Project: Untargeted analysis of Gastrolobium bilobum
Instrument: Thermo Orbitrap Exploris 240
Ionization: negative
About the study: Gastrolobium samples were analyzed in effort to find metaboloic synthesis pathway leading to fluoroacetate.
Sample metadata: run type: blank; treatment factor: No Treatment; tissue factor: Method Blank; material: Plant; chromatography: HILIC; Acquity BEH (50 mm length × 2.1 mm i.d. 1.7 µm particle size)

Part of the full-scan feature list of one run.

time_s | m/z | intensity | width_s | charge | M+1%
17 | 159.879 | 6.8e4 | 2 | - | -
17 | 207.837 | 5.5e4 | 2 | - | -
17 | 158.847 | 5.0e4 | 1 | - | -
17 | 145.942 | 5.0e4 | 2 | - | -
17 | 387.188 | 4.1e4 | 2 | - | -
17 | 247.892 | 4.1e4 | 1 | - | -
17 | 345.982 | 3.9e4 | 1 | - | -
17 | 373.001 | 3.4e4 | 1 | - | -
17 | 79.958 | 2.7e4 | 1 | - | -
17 | 339.021 | 1.8e5 | 2 | - | -
17 | 199.887 | 9.3e4 | 1 | - | -
17 | 292.896 | 9.3e4 | 1 | - | -
17 | 194.924 | 6.9e4 | 4 | - | -
17 | 63.993 | 4.0e4 | 5 | - | -
17 | 203.075 | 3.8e4 | 5 | - | -
17 | 353.849 | 3.8e4 | 3 | - | -
17 | 226.801 | 3.6e4 | 3 | - | -
17 | 183.848 | 3.2e4 | 3 | - | -
17 | 188.888 | 3.0e4 | 2 | - | -
17 | 199.007 | 7.8e4 | 1 | - | -
17 | 226.909 | 6.9e4 | 2 | - | -
17 | 190.888 | 5.2e4 | 2 | - | -
17 | 340.837 | 5.2e4 | 4 | - | -
17 | 376.812 | 5.1e4 | 2 | - | -
17 | 267.874 | 5.0e4 | 1 | - | -
17 | 166.833 | 4.8e4 | 2 | - | -
17 | 140.986 | 4.7e4 | 4 | - | -
17 | 407.008 | 4.6e4 | 2 | - | -
17 | 238.858 | 4.4e4 | 1 | - | -
17 | 213.883 | 1.4e5 | 2 | - | -
17 | 339.838 | 1.2e5 | 4 | - | -
17 | 251.020 | 3.6e4 | 3 | - | -
18 | 277.052 | 7.9e4 | 2 | - | -
18 | 341.836 | 5.4e4 | 3 | - | -
18 | 346.114 | 5.1e4 | 1 | - | -
18 | 328.992 | 4.4e4 | 2 | - | -
18 | 323.183 | 3.5e4 | 1 | - | -
18 | 98.956 | 2.7e4 | 3 | - | -
18 | 278.068 | 2.1e5 | 2 | 1 | 11
18 | 170.871 | 7.7e4 | 9 | - | -
